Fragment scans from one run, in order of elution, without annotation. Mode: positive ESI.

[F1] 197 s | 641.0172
      mass  Intensity
---------------------
  602.0317        999
  328.8101        505
  160.9260        472
  345.9927        450
  485.1972        450
  603.0330        417
  611.4843        395
  505.1464        384
  637.4017        373
  360.0166        362
  601.9708        362
  512.4751        351
  517.4247        351
  203.0898        340
  413.9831        329
  438.0446        318
  571.8633        318
  638.1030        318

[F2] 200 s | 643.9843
      mass  Intensity
---------------------
  641.0009        999
  641.5087        787
  602.0144        681
  393.9647        398
  290.9668        389
  637.9769        354
  642.0104        345
  297.9932        336
  381.0632        318
  622.0488        318
  619.9943        309
  268.0809        292
  290.1254        292
  518.0173        292
  201.0119        283
  519.0291        274
  558.8024        248
  271.9677        239

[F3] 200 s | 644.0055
      mass  Intensity
---------------------
  644.0079        999
  641.0035        294
  602.0241         87
  641.4984         52
  143.0032         37
  365.1256         36
  622.0339         36
  569.1617         35
  271.9300         34
  562.8644         33
  445.1247         32
  407.9010         31
  213.1244         30
  382.0138         30
  410.0321         30
  582.0329         29
  598.2991         29
  293.1734         28

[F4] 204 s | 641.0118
      mass  Intensity
---------------------
  602.0236        999
  601.8834        264
  603.0278        264
  248.9868        245
  589.2115        245
  411.9268        232
  282.1412        226
  634.5631        226
  411.9565        219
  441.9293        213
  464.0967        213
  605.8640        206
  617.2025        206
  602.0848        193
  284.9576        180
  401.1567        174
  439.9774        174
  293.9888        168

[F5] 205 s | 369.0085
      mass  Intensity
---------------------
  358.0120        999
  212.9237        825
  247.9345        767
  339.0026        695
  344.0290        579
  313.0832        550
  341.2450        521
  367.1221        521
  347.0457        492
  192.9721        478
  204.0035        463
  267.9480        463
  358.1254        449
  328.9956        434
  227.9863        420
  263.1196        420
  271.9305        420
  308.9848        420

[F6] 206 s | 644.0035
      mass  Intensity
---------------------
  644.0113        999
  641.0072        140
  602.0243        111
  641.4981         48
  239.1427         32
  464.1949         29
  622.9346         29
  623.4938         29
  148.9712         28
  175.9762         28
  560.8821         28
  179.0052         26
  216.9268         25
  223.9624         25
  239.9499         25
  404.9691         25
  566.9949         25
  578.0012         24

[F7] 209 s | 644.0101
      mass  Intensity
---------------------
  644.0121        999
  641.0004        131
  602.0161        110
  641.5074         90
  642.0023         62
  637.3725         60
  603.9475         46
  375.2571         45
  376.3813         42
  394.9641         42
  225.0849         40
  622.8865         39
  618.9357         37
  619.9770         37
  392.8539         35
  307.9941         33
  602.2120         33
  472.1689         32

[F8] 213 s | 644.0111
      mass  Intensity
---------------------
  644.0134        999
  641.0038        208
  602.0242        182
  270.0081         63
  179.0103         62
  254.9378         54
  314.8358         52
  622.0369         49
  181.0597         43
  640.8450         42
  170.9921         40
  570.1089         40
  602.1049         40
  641.5088         40
  433.7104         39
  502.0765         39
  544.3364         38
  287.9582         37

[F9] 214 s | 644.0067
      mass  Intensity
---------------------
  644.0100        999
  641.0056        140
  602.0300         83
  533.1480         39
  641.3353         34
  487.3215         30
  578.8039         28
  355.0111         28
  433.8948         26
  581.9786         26
  245.9409         25
  590.0981         25
  410.8982         24
  437.0631         24
  537.8079         24
  603.0364         24
  382.0675         24
  520.5180         24

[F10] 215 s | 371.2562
      mass  Intensity
---------------------
  353.2494        999
  349.0120        840
  348.0121        596
  358.0086        511
  339.0019        380
  254.9208        312
  354.2506        290
  369.0167        278
  298.0081        261
  244.9167        250
  304.9746        250
  144.0795        238
  271.9362        221
  248.1696        216
  360.0174        216
  185.9479        204
  226.1698        204
  308.1549        199

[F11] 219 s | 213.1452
      mass  Intensity
---------------------
  213.1455        999
  143.9966        196
   84.9604        193
  161.0402        137
  161.0112        100
  186.0495         93
  154.0229         87
  162.0024         87
  204.0683         84
  188.9855         81
  165.9972         75
  125.9804         59
  137.0081         56
   82.9430         50

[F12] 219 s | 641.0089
      mass  Intensity
---------------------
  602.0173        999
  582.0125        542
  147.0661        438
  290.1864        419
  529.0555        371
  555.4688        362
  395.0142        342
  363.0446        324
  541.9963        324
  117.9974        314
  353.9679        304
  439.9511        304
  620.9752        304
  505.2736        295
  480.0336        285
  148.0749        276
  586.5071        276
  201.0171        266

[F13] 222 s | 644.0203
      mass  Intensity
---------------------
  644.0131        999
  641.0099        243
  602.0245        164
  364.0831         78
  538.0050         76
  254.1391         72
  562.5050         70
  310.9205         66
  441.9451         66
  622.0357         66
  638.9794         66
  395.9635         64
  596.5060         62
  642.0093         62
  455.6588         60
  102.0680         58
  616.4512         58
  631.2900         58

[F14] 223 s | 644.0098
      mass  Intensity
---------------------
  644.0128        999
  641.0004        157
  602.0259         64
  455.9882         42
  641.4995         34
  337.1112         26
  353.9348         24
  619.2744         22
  286.9631         22
  243.2426         20
  412.0294         19
  456.9922         19
  308.0997         18
  335.0869         18
  539.2165         18
  623.0298         18
  221.1442         17
  137.0597         17

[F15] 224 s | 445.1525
      mass  Intensity
---------------------
  428.1342        999
  429.1422        275
  393.0819        151
  280.0540        147
  177.0523        121
  403.4605        105
  419.5114        105
  303.0396         98
   89.0615         95
  117.9959         95
  244.9106         95
  398.8642         95
  293.9452         92
  340.0802         88
  422.8793         88
  442.2292         88
  267.0247         85
  267.0632         85

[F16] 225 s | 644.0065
      mass  Intensity
---------------------
  644.0102        999
  641.0049        113
  641.4943        102
  602.0166         66
  580.6309         24
  420.1846         23
  642.0028         23
  337.1043         22
  312.9962         21
  548.9505         21
  593.4768         21
  298.0007         20
  229.9174         19
  539.4137         19
  177.0434         19
  214.9296         19
  373.9616         19
  599.6434         19

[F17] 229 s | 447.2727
      mass  Intensity
---------------------
  428.1371        999
  447.2744        680
  445.1609        412
  429.1355        289
  339.0859        208
  410.1247        126
  201.0534        102
  423.1366        102
  154.0543         99
  126.0442         96
  395.2393         96
  166.1113         90
  191.0522         90
  242.0580         87
  395.0265         87
  147.0515         84
  267.0711         84
  173.0173         81

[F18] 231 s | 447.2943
      mass  Intensity
---------------------
  447.2924        999
  428.1334        335
  429.1362        187
  445.1570        111
  201.0554         62
  154.0485         52
  227.0617         45
  168.0881         43
  169.0877         39
  269.0542         37
  428.7592         37
  419.8466         36
  240.1009         35
  263.1163         34
  339.0917         32
  443.0827         32
  177.0533         30
  400.6989         30

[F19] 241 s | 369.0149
      mass  Intensity
---------------------
  348.9988        999
  348.0021        872
  301.7733        763
  323.0901        763
  313.9409        672
  267.9792        636
  269.9355        636
  349.0411        636
  293.1581        618
  266.1031        581
  277.0665        581
  316.9947        581
  266.9331        563
  250.9769        509
  133.1012        490
  227.9608        490
  247.9301        472
  340.2621        454

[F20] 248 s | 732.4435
      mass  Intensity
---------------------
  133.0856        999
  177.1139        714
   89.0609        447
  221.1384        316
   80.0542        272
  102.0694        220
  210.1180        214
  309.1783        192
  146.0950        187
  212.1349        178
  168.1035        167
  199.1254        165
  287.1702        151
  265.1558        148
  131.0659        145
  254.1394        140
  283.1801        137
  364.1996        137

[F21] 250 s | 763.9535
      mass  Intensity
---------------------
  133.0849        999
  177.1122        502
   89.0597        431
   87.0457        299
  124.0823        286
  221.1392        229
  199.1259        178
  475.1682        170
  265.1638        167
  155.1030        158
  212.1371        154
  285.8354        125
   80.0507        112
  168.1074        112
  134.0897        108
  299.1288        101
  639.9304         92
  671.6569         92

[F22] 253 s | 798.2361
      mass  Intensity
---------------------
  133.0846        999
   89.0585        577
  221.1387        557
  146.0925        332
  177.1058        285
  796.7347        178
   81.0578        164
  796.6602        164
  131.0729        161
  311.9395        154
  430.7699        144
  168.1073        137
  295.1631        134
  295.6824        131
  767.4559        127
  199.1243        117
   87.0468        114
  313.8853        114

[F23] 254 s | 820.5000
      mass  Intensity
---------------------
  133.0863        999
   89.0586        544
  199.1251        350
  124.0822        344
  234.1526        270
  243.1464        215
  177.1164        206
  178.1124        203
  221.1388        203
  190.1203        181
  395.0322        178
   95.0454        148
  772.4169        138
  475.9928        126
  212.1377        123
  361.1891        123
  239.1488        120
  531.3409        120

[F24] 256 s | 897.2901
      mass  Intensity
---------------------
  133.0864        999
  177.1118        597
   89.0591        440
   87.0422        368
  134.0914        340
  705.4200        278
   80.0571        267
  155.0979        232
  221.1349        232
  265.1556        219
  190.1180        215
  146.0950        173
  731.6147        173
  133.0683        166
  353.2154        163
  161.1172        156
  174.0735        146
  178.1178        146

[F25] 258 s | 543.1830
      mass  Intensity
---------------------
  133.0861        999
   89.0594        749
  177.1116        499
  102.0683        491
  124.0810        379
  146.0941        350
   80.0551        322
  144.0778        191
  221.1415        177
  166.0895        162
  155.1003        148
   87.0457        138
  210.1172        129
  199.1279        114
  134.0887         87
  193.1128         87
  168.1083         78
  188.1017         78

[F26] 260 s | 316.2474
      mass  Intensity
---------------------
  316.2510        999
   85.0277        761
  149.0595        478
  299.9337        131
   86.0345         91
  268.9382         83
  258.1898         81
  294.8133         81
  105.0335         78
  153.0945         76
  149.0298         63
  239.0239         63
  247.2696         63
  253.8876         63
  155.1348         61
  125.0311         58
  227.9523         58
  149.1361         56

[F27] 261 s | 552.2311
      mass  Intensity
---------------------
  529.2119        999
  413.2358        762
  530.2137        541
   89.0588        469
  133.0835        434
  395.2277        317
  431.2444        298
  102.0670        296
  511.2069        280
  177.1121        264
  144.0797        242
  146.0948        234
  166.0942        226
   80.0544        221
  396.2180        181
  494.2027        173
  188.1021        165
  124.0835        155

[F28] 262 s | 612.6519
      mass  Intensity
---------------------
   89.0603        999
  133.0856        904
  177.1121        788
  124.0816        499
  146.0935        343
  102.0676        318
  221.1386        245
  199.1291        196
   80.0547        187
  188.0996        170
  168.1063        169
  144.0782        163
  232.1300        163
  117.0890        124
  243.1530         95
  265.1697         88
  190.1221         85
  221.1142         85

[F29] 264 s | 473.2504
      mass  Intensity
---------------------
  357.2800        999
  358.2783        182
  375.2966        128
  221.0809         91
  163.1529         80
  135.1173         79
  217.1899         75
  376.2966         63
  288.9353         59
  410.9364         59
  422.4509         59
  245.0509         56
  330.9728         52
  195.1405         51
  427.4550         51
  232.9625         49
  422.2101         49
  434.2936         49

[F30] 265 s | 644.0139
      mass  Intensity
---------------------
  644.0098        999
  133.0868        443
  177.1113        223
  147.0960        160
  602.0200        160
  166.0929        134
   80.0538        112
  168.1051        102
  117.0883         93
  432.4492         93
  332.0030         89
  221.1328         87
  320.3740         83
  634.4763         81
  248.7946         79
  585.5329         79
  144.0762         73
  155.0993         73

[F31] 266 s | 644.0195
      mass  Intensity
---------------------
  644.0110        999
  641.0094        160
  133.0846        159
  177.1119        135
   89.0608        116
  166.0909        109
  146.0942        104
  168.1085         66
  602.0182         53
  155.0998         43
  212.1366         40
  641.4990         40
  598.4418         36
  621.8590         36
  265.1443         35
  320.1509         35
  507.6161         35
  371.0153         33

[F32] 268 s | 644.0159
      mass  Intensity
---------------------
  644.0120        999
  133.0860        157
  602.0283         90
  641.0160         76
  177.1152         73
  640.9868         67
  641.5045         55
  609.7204         51
  525.8938         50
  178.1176         49
  166.0885         39
  252.9462         39
  622.1401         39
  303.1710         38
  418.9392         38
  419.2320         38
  124.0808         37
  393.2401         37

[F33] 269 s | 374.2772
      mass  Intensity
---------------------
  355.2639        999
  356.2670        279
  239.1799         92
  374.2769         84
  145.0998         79
  213.1628         75
  245.1516         66
  254.2023         65
  159.1167         63
  199.1487         63
  337.2515         52
  273.1859         47

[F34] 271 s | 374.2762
      mass  Intensity
---------------------
  355.2625        999
  356.2671        296
  374.2768        125
  245.1559        111
  254.2051         87
  227.1818         82
  199.1481         71
  213.1633         71
  145.0994         67
  239.1798         58
  247.1716         53
  133.1022         52
  131.0845         51
  273.1908         46
  357.2635         45
  157.1024         44
  240.1895         43
  255.2077         43

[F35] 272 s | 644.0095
      mass  Intensity
---------------------
  644.0120        999
  641.0070        154
   89.0615         88
  623.0248         49
  641.4856         40
   87.0459         38
  635.8016         38
  153.0497         36
   90.0614         34
  634.4967         34
  137.0597         33
  147.0929         32
  188.1029         32
  415.2667         32
  375.2322         31
  606.1669         29
  412.2250         28
  435.1699         28

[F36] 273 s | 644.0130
      mass  Intensity
---------------------
  644.0115        999
  641.5004        186
  641.0021        128
  177.1147        118
  403.7622         90
  534.9253         88
  144.0808         82
  422.9656         76
  577.0046         76
  125.0815         72
   80.0545         66
  213.0846         66
  495.1429         66
  498.1623         66
  155.0941         64
  251.8135         64
  256.0635         64
  588.4738         62

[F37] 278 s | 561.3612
      mass  Intensity
---------------------
  561.3674        999
  137.1026        174
  102.0573        163
  297.1159        143
  454.7304        143
  120.0110        135
  243.1488        131
  302.9626        115
  173.0207        111
  366.9113        111
  167.0163        107
  481.2466        107
  526.8357        107
  155.1019        103
  426.7659        103
  181.0169         99
  479.0436         99
  502.0404         99

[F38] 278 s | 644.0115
      mass  Intensity
---------------------
  644.0120        999
  133.0853        126
  640.9807         93
   89.0582         77
  166.0948         76
  602.0250         74
  261.0306         69
  429.9775         69
  172.9615         61
  620.9975         61
  146.0900         60
  491.4628         58
  248.9715         56
  300.8304         55
  393.0047         53
  557.1960         53
  583.0104         53
  393.0750         50

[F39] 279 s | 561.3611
      mass  Intensity
---------------------
  561.3604        999
  369.1767        160
   87.0424        153
  287.1746        143
  484.2423        116
  423.0183        112
  385.9881        109
  189.0366        105
  447.2437        102
  511.6133        102
  158.9950         92
  355.2208         92
  283.1760         85
  436.8311         85
  540.1435         85
   86.0314         82
  206.0351         82
  221.1405         82

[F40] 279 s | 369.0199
      mass  Intensity
---------------------
  360.0134        999
  328.9905        657
  247.9342        616
  109.1018        534
  231.1645        493
  250.0437        479
  154.0892        465
  364.9989        465
  324.0342        438
  327.9962        438
  349.2552        438
  348.0059        424
  311.9551        397
  348.9911        397
  348.7187        383
  161.1287        370
  264.9814        342
  314.9265        342

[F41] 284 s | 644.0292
      mass  Intensity
---------------------
  602.0240        999
  480.9811        826
  476.4240        807
   89.0630        691
  422.8635        672
  232.8998        653
  291.9123        634
  535.0661        615
  542.9880        615
  619.0001        577
  619.5280        538
  347.0116        500
  425.1745        500
  204.9787        461
  329.9559        461
  344.8445        461
  494.1685        461
  543.4822        461

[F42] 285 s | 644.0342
      mass  Intensity
---------------------
  640.9921        999
  329.0021        975
  235.8219        951
  602.0267        951
  175.0241        904
  223.1594        856
  250.1327        833
  500.5000        833
  155.9875        785
  329.9349        785
  527.5502        785
  320.1901        761
  327.1974        761
   89.0585        737
  479.2477        713
  133.0843        690
  367.9193        690
  456.6753        690

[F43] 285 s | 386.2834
      mass  Intensity
---------------------
  386.2874        999
  109.0994        205
   95.0838        114
   80.9473        109
  384.2633        109
  250.9848         89
  347.3632         89
  185.0687         82
  313.0658         77
   85.0098         75
  115.9582         71
  231.1796         66
  209.1264         64
  169.8726         61
  200.9973         61
  371.0706         61
  314.1251         59
  123.1148         57

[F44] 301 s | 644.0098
      mass  Intensity
---------------------
  644.0088        999
  602.0281        106
  437.1902         90
  265.1620         86
  271.0563         79
  144.0766         76
  456.4963         76
  159.9966         74
  199.1136         74
  446.0174         74
  458.1072         74
  475.1733         74
  623.0292         74
  136.9385         72
  321.9230         72
  392.0613         69
  228.9270         65
  296.1751         65

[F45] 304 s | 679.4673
      mass  Intensity
---------------------
  649.0598        999
  395.2029        934
  521.6923        847
  677.4285        847
  517.8922        803
  256.9946        782
  636.1147        782
  654.0304        739
  537.5354        716
  127.0389        695
  333.0304        695
  493.0499        674
  677.5317        674
  527.9078        651
  155.0056        630
  640.4440        608
  617.5009        587
  380.1031        565

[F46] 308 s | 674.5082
      mass  Intensity
---------------------
  674.5155        999
  376.3078        478
  560.5378        391
  283.0105        380
  603.1046        369
  133.0914        358
  376.0777        337
  394.9570        337
  196.0858        315
  497.9998        315
  655.2784        304
  489.1566        293
  257.1355        282
  505.0276        282
  608.0193        282
  651.5315        282
  419.0698        271
  580.1839        271

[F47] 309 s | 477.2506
      mass  Intensity
---------------------
  449.2604        999
  431.2450        468
  450.2661        376
  413.2370        198
  414.2361        162
  467.2703        152
  432.2578        133
  395.2148         99
  449.1897         89
  472.2802         79
  433.2628         73
  451.2680         65
  332.0779         63
  189.1744         61
  161.1350         60
  468.2668         60
  396.2151         55
  313.8429         53

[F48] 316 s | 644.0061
      mass  Intensity
---------------------
  644.0078        999
  641.0021        141
  641.4575         44
  641.4899         39
  618.0443         38
  346.8216         35
  359.9885         35
  522.8015         34
  602.0122         34
  609.0656         33
  304.9002         32
  309.9587         32
  641.2817         32
  641.3246         32
  186.9383         29
  200.0248         29
  259.0450         29
  292.0284         29

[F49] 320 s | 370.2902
      mass  Intensity
---------------------
  370.2924        999
  143.1267        303
   85.0277        291
  270.9232        291
  362.3063        253
  273.2661        215
  297.0912        209
  360.0074        209
  297.7206        202
  217.2011        190
  285.9951        190
  329.9788        190
   81.0692        183
  344.2600        183
  283.1415        171
  290.2879        171
  347.9999        171
   96.0818        164

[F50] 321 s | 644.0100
      mass  Intensity
---------------------
  644.0154        999
  530.0319        138
  147.1157        121
  164.0942         95
  315.9043         92
  627.3223         89
  226.0993         86
  513.1675         86
  579.4974         83
  177.1112         81
  640.9984         81
  236.9343         78
  343.0118         78
  343.0981         78
  635.3260         78
   89.0580         75
  373.1364         75
  468.3473         75

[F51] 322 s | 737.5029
      mass  Intensity
---------------------
  737.5031        999
  263.1318         30
  513.1315         28
  734.5825         25
  590.9554         24
  694.1730         24
  420.9635         23
  579.3735         23
  734.5497         22
  403.1370         21
  701.3975         21
  733.6509         21
  556.0222         20
  562.4819         20
  210.1216         19
  621.4164         19
  690.8882         19
  693.9879         19

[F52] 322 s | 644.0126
      mass  Intensity
---------------------
  644.0099        999
  602.0209        139
  146.0509        102
  371.1612         99
  642.0927         94
  146.0926         89
  556.0521         87
  594.1181         87
  641.0043         85
  289.9923         82
  632.3495         80
  155.0934         77
  139.0148         75
  325.2007         72
  350.8840         72
  389.9917         72
  272.0742         70
  365.9014         70

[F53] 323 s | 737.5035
      mass  Intensity
---------------------
  737.5020        999
  735.5621         25
  117.0935         24
  227.0539         23
  720.0099         23
  601.6117         21
  116.9173         19
  344.8690         18
  424.8234         18
  436.7325         17
  501.8569         17
  543.7592         17
  622.0547         17
  627.4195         17
   87.0211         17
  385.2572         17
  591.1889         17
  646.1240         17

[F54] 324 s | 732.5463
      mass  Intensity
---------------------
  732.5366        999
  526.1406        731
  403.2197        701
  325.1606        567
  554.2805        552
  185.0363        537
  502.3469        492
  627.6614        492
  278.0116        477
  607.7073        477
  426.3515        447
  668.0150        447
  713.9839        403
  295.0363        388
  456.3876        373
  489.8835        373
  220.0404        358
  539.9911        358

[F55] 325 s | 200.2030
      mass  Intensity
---------------------
  200.2012        999
  159.9703        106
  169.1133         90
  164.9833         77
  178.1082         75
  159.9568         73
  159.1034         70
  135.9677         62
  177.0836         57
  164.1478         53
  149.9861         51
  155.9741         48
   95.0835         46
  146.9596         46
  176.9689         44

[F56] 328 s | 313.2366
      mass  Intensity
---------------------
  313.2320        999
  149.0588        485
  290.1926         92
   83.0919         86
  122.0308         81
  191.0054         81
  139.1133         75
  200.0611         75
  255.9952         73
  295.2242         73
  105.0362         70
  150.0659         67
  311.2040         67
  278.9518         65
  295.1690         65
  153.0884         57
  240.8817         57
  308.8918         54

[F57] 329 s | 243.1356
      mass  Intensity
---------------------
  243.1343        999
  142.8739         84
  109.1015         70
  216.9952         70
  152.1422         59
  207.1431         55
  224.0030         45
   84.9606         43
  177.0143         41
  131.0025         37
  174.1281         36
  209.0375         36
  221.0384         36
  125.0315         34
  159.0074         34
  230.2475         32

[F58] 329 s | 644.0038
      mass  Intensity
---------------------
  641.2952        999
  245.0500        717
  380.9793        717
  373.0790        695
  199.1228        673
  640.9304        629
  414.9792        608
  473.1854        608
  475.9967        586
  299.9512        564
  476.7794        564
  556.0676        564
  462.4564        521
  142.0263        500
  543.0202        500
  313.2306        478
  575.4525        478
  583.4380        478

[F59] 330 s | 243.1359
      mass  Intensity
---------------------
  203.0478        999
  142.0453        761
  232.9272        761
  226.9743        642
  175.9399        619
  222.0564        619
  228.0645        523
  114.0858        500
  236.0426        475
  204.0290        452
  212.0895        452
  225.1830        452
  171.0369        404
  187.1362        404
  202.9815        404

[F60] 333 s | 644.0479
      mass  Intensity
---------------------
  308.8738        999
   87.0494        836
  180.9352        766
  568.8464        743
  500.9069        697
  401.2271        650
  604.0094        627
  167.1188        604
  243.1532        604
  275.0696        604
  297.9722        604
  600.6710        604
  602.0209        604
  287.0070        581
  556.9321        581
  358.1885        558
  382.9693        558
  542.2025        558

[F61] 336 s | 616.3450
      mass  Intensity
---------------------
  616.3512        999
  313.2739        970
  245.9370        741
  532.3033        653
  287.9470        610
  540.0086        559
  393.9720        551
  188.0930        535
  247.9349        535
  243.9410        519
  331.9539        492
  475.9978        492
  413.9742        387
  289.9443        380
  246.9210        370
  212.9162        344
  598.3387        332
  580.3190        324

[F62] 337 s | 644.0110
      mass  Intensity
---------------------
  644.0106        999
  213.9668        118
  338.7388        118
  144.0662         97
  251.1318         97
   82.0605         94
  267.0275         94
  539.2695         94
  177.0303         85
  558.2816         85
  565.1304         82
  584.7347         82
  390.1933         79
  415.9933         79
  600.1930         79
  618.3519         79
  635.2717         79
  259.0877         76

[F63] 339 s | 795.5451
      mass  Intensity
---------------------
  795.5428        999
  538.5309         33
  598.9075         20
  791.6896         18
  208.0541         17
  791.5651         17
  343.1358         15
  671.5343         14
  311.1859         14
  793.5867         14
   85.0199         13
  411.0048         13
  521.2545         13
  244.9540         13
  453.7022         12
  709.0195         12
  770.0322         12
  254.0089         12

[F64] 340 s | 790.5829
      mass  Intensity
---------------------
  790.5836        999
  184.0720        819
  786.5852        597
  175.1312        569
  423.8458        513
  117.0905        444
  190.0453        444
  528.8841        430
  623.0232        430
  241.9985        402
  345.1198        402
  694.0706        402
  710.3086        402
  250.2642        389
  389.2563        389
  371.2422        375
  644.0096        375
  360.2170        361

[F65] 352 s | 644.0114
      mass  Intensity
---------------------
  644.0132        999
  623.1137        122
  642.3699        113
  206.1006        110
  595.1517        104
  317.0665         95
  638.0408         95
   98.9825         92
  328.1579         92
  583.2889         92
  577.6635         89
  245.9333         80
  595.0587         77
  474.0782         74
  581.1254         74
  216.0412         71
  292.7945         71
  459.2397         71

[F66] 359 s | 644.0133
      mass  Intensity
---------------------
  644.0076        999
  317.0688        134
  640.9968        115
  225.0127        113
  465.3610         99
  207.0116         97
  109.0285         92
  222.0400         78
  413.8078         78
  478.8607         75
  602.3013         75
  232.1324         73
  172.0090         71
  401.2560         71
  587.1146         66
  281.0415         64
  250.1232         61
  640.3281         61

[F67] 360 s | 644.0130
      mass  Intensity
---------------------
  644.0115        999
  317.0604        249
  522.7769        102
  122.0686         99
  166.0916         99
  603.0260         96
  641.8662         96
  621.5565         93
  477.0808         90
  505.0730         87
  524.1218         87
  260.9628         84
  339.2881         84
  542.0607         84
  642.4701         84
  176.9274         81
  267.9521         78
  592.5270         78

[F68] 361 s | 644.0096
      mass  Intensity
---------------------
  644.0109        999
  317.0686        286
  207.0049        138
  281.0457        103
  243.0233         91
  437.1956         91
  641.0013         91
  133.0861         74
  587.0942         72
  305.0861         68
  226.9550         66
  288.9291         66
  475.1736         66
  642.4872         66
  169.1007         62
  180.1097         58
  228.1202         56
  596.3062         56

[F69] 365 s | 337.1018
      mass  Intensity
---------------------
  337.1043        999
  283.1473         77
  275.1351         51
  136.9087         44
  322.3006         43
  175.1516         41
  177.0024         41
  200.8929         38
  274.9139         38
  331.2167         38
  292.1270         36
  316.1308         36
  187.0655         35
  244.9209         33
  223.0620         31
  271.1052         31
  272.0931         31
  334.8699         31

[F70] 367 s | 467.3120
      mass  Intensity
---------------------
  467.3110        999
  417.0907         70
  312.3231         68
  422.9989         63
  344.2181         57
  303.1716         55
  314.2046         55
  244.8542         53
  290.9904         53
  117.0898         51
  273.1245         49
  310.0254         49
  464.3178         49
  465.7291         49
  390.9834         47
  407.0565         47
  291.2905         44
  327.2861         44

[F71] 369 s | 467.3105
      mass  Intensity
---------------------
  467.3120        999
  327.2914        120
   81.0337         75
  155.0103         73
  255.8268         71
  447.4619         71
  246.0075         65
  339.2580         65
  175.1549         63
  210.9044         59
  371.1660         57
  407.1135         55
  464.2502         55
  465.2469         55
  464.8102         53
  117.0827         51
  266.9133         49
  339.2020         49

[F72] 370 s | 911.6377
      mass  Intensity
---------------------
  911.6305        999
  908.6865         71
  818.9964         40
  281.0379         39
  705.0853         39
  124.1205         37
  644.0225         37
  143.0488         36
  483.2374         36
  895.0354         36
  561.4857         34
  145.0479         32
  411.1142         32
  717.6396         32
  158.9557         31
  392.4729         31
  837.9537         31
  288.8236         30

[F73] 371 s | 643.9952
      mass  Intensity
---------------------
  317.0717        999
  534.7868        897
  173.0212        816
  286.1272        775
  408.4722        714
  640.4101        673
  463.2372        653
  630.3412        653
  337.0459        632
  170.9996        612
  210.9586        571
  341.3051        571
  612.1021        571
  230.9632        551
  373.9739        551
  563.8777        551
  640.3642        551
  109.0267        530

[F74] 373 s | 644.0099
      mass  Intensity
---------------------
  644.0109        999
  220.0392        225
  560.3316        225
  341.3035        163
  406.4961        160
  629.3535        149
  342.3212        146
  317.0789        142
  310.0912        132
  173.0199        118
  408.2306        111
  615.4470        111
  265.1455        108
  207.0148        104
  244.0340        104
   83.0855        101
  235.2486        101
  622.2009        101

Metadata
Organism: Homo sapiens
MS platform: impact
Study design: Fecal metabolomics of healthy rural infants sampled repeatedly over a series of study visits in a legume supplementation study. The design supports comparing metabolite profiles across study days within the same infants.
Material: feces
Extract: ethanol-water (9:1)
Clinical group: healthy
Time: day 6
Method: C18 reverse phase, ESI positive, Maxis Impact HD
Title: Malawi Legume Study
Keywords: Stool, metabolomics
MassIVE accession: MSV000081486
